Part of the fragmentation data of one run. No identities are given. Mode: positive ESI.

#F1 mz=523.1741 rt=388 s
tall, > 50 %: 281.0797
medium, 15–50 %: 265.0858, 282.0842, 299.0894
short, ≤ 15 %: 266.0869, 280.1336, 283.0956, 300.0918, 392.1287, 520.2119

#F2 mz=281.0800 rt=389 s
tall, > 50 %: 281.0817
medium, 15–50 %: 134.0608, 258.0866, 277.0761
short, ≤ 15 %: 158.0220, 199.0745, 207.1220, 229.0883, 230.0867, 264.0284

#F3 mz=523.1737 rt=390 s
tall, > 50 %: 281.0808
medium, 15–50 %: 229.0858, 265.0822, 282.0807, 299.0871
short, ≤ 15 %: 267.0994, 283.0928, 371.1048, 507.5061, 520.2093

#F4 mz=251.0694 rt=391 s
tall, > 50 %: 251.0710
short, ≤ 15 %: 159.0329, 169.0933, 179.0930, 195.0498, 198.9224, 216.9325, 220.1119, 234.1218, 236.1842

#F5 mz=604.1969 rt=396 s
tall, > 50 %: 354.1380, 376.1168
medium, 15–50 %: 251.0685, 281.0789, 324.1220, 377.1168, 446.1104
short, ≤ 15 %: 269.0719, 349.1415, 355.1465

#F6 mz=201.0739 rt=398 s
tall, > 50 %: 178.0580, 187.0640
medium, 15–50 %: 176.9864, 201.0710
short, ≤ 15 %: 157.0612, 160.0153, 169.0529, 187.0352, 187.1106, 188.0628

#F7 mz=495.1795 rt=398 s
tall, > 50 %: 251.0684, 267.1000
medium, 15–50 %: 269.0790, 285.1105
short, ≤ 15 %: 184.0735, 245.1201, 252.0736, 265.0796, 268.1035, 274.0897

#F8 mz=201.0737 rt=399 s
tall, > 50 %: 178.0583
medium, 15–50 %: 187.0658, 201.0744
short, ≤ 15 %: 134.0140, 153.0024, 169.0599, 183.0907, 187.0390, 190.0649, 192.0640

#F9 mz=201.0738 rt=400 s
tall, > 50 %: 178.0585, 187.0646
medium, 15–50 %: 169.0550, 201.0741
short, ≤ 15 %: 128.0620, 145.0631, 160.0471, 176.9816, 190.0680, 194.9753

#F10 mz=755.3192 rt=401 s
tall, > 50 %: 267.1000, 395.1523, 508.2023
medium, 15–50 %: 285.1101, 291.1079, 395.6546, 508.7030, 509.2056, 511.2103
short, ≤ 15 %: 282.1031

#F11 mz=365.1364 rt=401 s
tall, > 50 %: 365.1370
short, ≤ 15 %: 182.9815, 187.1439, 310.1150, 314.1085, 323.2028, 325.1248, 335.1300, 349.2171, 363.2441

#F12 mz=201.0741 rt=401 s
tall, > 50 %: 178.0569, 187.0629
medium, 15–50 %: 192.0654, 201.0730
short, ≤ 15 %: 140.0265, 149.0370, 153.0746, 169.0515, 176.9764, 189.7909

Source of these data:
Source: Citrus sinensis
Acquired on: maXis 4G
Preparation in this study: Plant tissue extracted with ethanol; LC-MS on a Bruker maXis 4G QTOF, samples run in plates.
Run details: hlb disease rating: 1; strain: Hamlin; material: Roots; genotype: rootstock: Swingle
Project: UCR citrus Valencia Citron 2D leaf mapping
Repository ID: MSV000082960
